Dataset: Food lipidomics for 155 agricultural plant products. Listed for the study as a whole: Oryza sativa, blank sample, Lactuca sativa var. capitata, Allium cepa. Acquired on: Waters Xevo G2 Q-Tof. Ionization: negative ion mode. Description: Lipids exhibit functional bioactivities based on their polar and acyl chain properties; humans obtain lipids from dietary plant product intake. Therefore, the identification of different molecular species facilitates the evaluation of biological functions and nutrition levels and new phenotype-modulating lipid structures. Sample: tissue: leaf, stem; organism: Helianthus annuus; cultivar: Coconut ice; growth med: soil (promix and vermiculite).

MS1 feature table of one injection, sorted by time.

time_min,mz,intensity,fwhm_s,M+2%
2.96,849.5129,2.1e2,4,-
2.96,847.5065,2.0e2,4,-
2.96,874.5392,1.9e2,2,-
2.97,887.4886,5.4e2,5,-
2.97,965.4931,4.4e2,3,-
2.97,757.4776,2.4e2,1,-
2.97,886.4711,1.7e2,3,-
2.97,823.4853,5.8e2,3,-
2.97,669.4509,4.5e2,2,-
2.97,951.5311,2.8e2,2,-
2.97,101.9306,2.6e2,2,-
2.97,698.4869,2.3e2,2,-
2.97,919.5053,2.3e2,2,-
2.97,850.5043,4.6e2,2,-
2.97,195.8070,3.6e2,3,-
2.97,844.5197,2.9e2,2,-
2.97,824.5061,2.4e2,2,-
2.97,947.4881,2.3e2,3,-
2.97,257.8181,1.7e2,2,-
2.97,124.0497,1.6e2,3,-
2.98,950.5066,2.9e2,1,-
2.98,691.4295,2.5e2,2,-
2.98,320.7144,1.6e2,2,-
2.98,281.2451,5.5e2,2,-
2.98,904.4861,5.0e2,2,-
2.98,813.4799,3.8e2,2,-
2.98,506.3662,3.4e2,3,-
2.98,123.0518,2.2e2,3,-
2.98,944.5763,1.9e2,4,-
2.99,221.8410,3.9e2,3,-
2.99,137.0064,2.7e2,5,-
2.99,159.9754,2.4e2,3,-
2.99,322.7195,2.1e2,3,-
2.99,838.5296,3.5e2,4,-
2.99,757.4596,3.4e2,1,-
2.99,814.5005,1.8e2,2,-
2.99,888.4932,6.1e2,2,-
2.99,505.3473,2.8e2,1,-
2.99,199.8008,2.7e2,2,-
2.99,146.8815,1.7e2,1,-
3.00,617.3995,2.8e2,2,-
3.00,696.4696,3.4e2,4,-
3.00,479.3379,3.1e2,2,-
3.00,768.4738,2.5e2,2,-
3.01,790.5056,4.3e2,2,-
3.01,617.4102,2.8e2,3,-
3.02,694.4506,4.4e2,1,-
3.02,788.5101,2.7e2,2,-
3.02,656.4289,1.9e2,2,-
3.02,669.4511,5.3e2,5,-
3.02,655.4176,3.6e2,2,-
3.02,221.8360,2.0e2,2,-
3.02,479.3434,1.7e2,2,-
3.03,180.8406,6.8e2,4,-
3.03,507.3628,5.6e2,3,-
3.04,697.4854,2.8e2,2,-
3.04,853.5067,2.5e2,2,-
3.04,199.8103,1.6e2,2,-
3.04,219.8425,5.4e2,4,-
3.05,870.5421,5.4e2,2,-
3.05,195.8079,4.2e2,3,-
3.05,867.5972,1.9e2,2,-
3.06,958.4936,1.7e2,2,-
3.06,946.6108,6.9e2,3,-
3.06,672.4682,4.0e2,6,-
3.07,823.4674,5.8e2,2,-
3.07,142.8823,3.6e2,2,-
3.07,991.5984,1.7e2,2,-
3.07,956.5222,2.6e2,3,-
3.07,101.9323,2.0e2,3,-
3.08,975.5849,2.8e2,2,-
3.09,946.5969,5.0e2,3,-
3.09,328.2936,2.7e2,2,-
3.09,219.8459,4.8e2,5,-
3.09,335.2566,2.0e2,1,-
3.09,221.8446,1.8e2,3,-
3.09,699.4861,1.8e2,2,-
3.09,910.6035,1.7e2,1,-
3.09,116.9259,1.7e2,2,-
3.09,912.6006,1.8e2,2,-
3.09,670.4569,1.8e2,4,-
3.10,327.2845,5.0e2,2,-
3.10,134.0381,2.3e2,2,-
3.10,947.5975,2.0e2,2,-
3.10,812.4822,2.0e2,2,-
3.10,693.4559,6.2e2,8,-
3.11,130.0376,2.2e2,2,-
3.11,839.5317,2.0e2,1,-
3.11,833.5396,1.9e2,4,-
3.11,153.8662,1.8e2,1,-
3.11,824.5625,1.7e2,2,-
3.11,696.4711,4.1e2,7,-
3.11,320.7154,3.2e2,2,-
3.11,159.9734,1.7e2,3,-
3.12,327.2904,6.1e2,2,-
3.12,669.4533,3.6e2,2,-
3.12,694.4441,2.2e2,2,-
3.12,123.0552,1.7e2,4,-
3.12,836.5366,5.1e2,2,-
3.12,449.3638,5.0e2,5,-
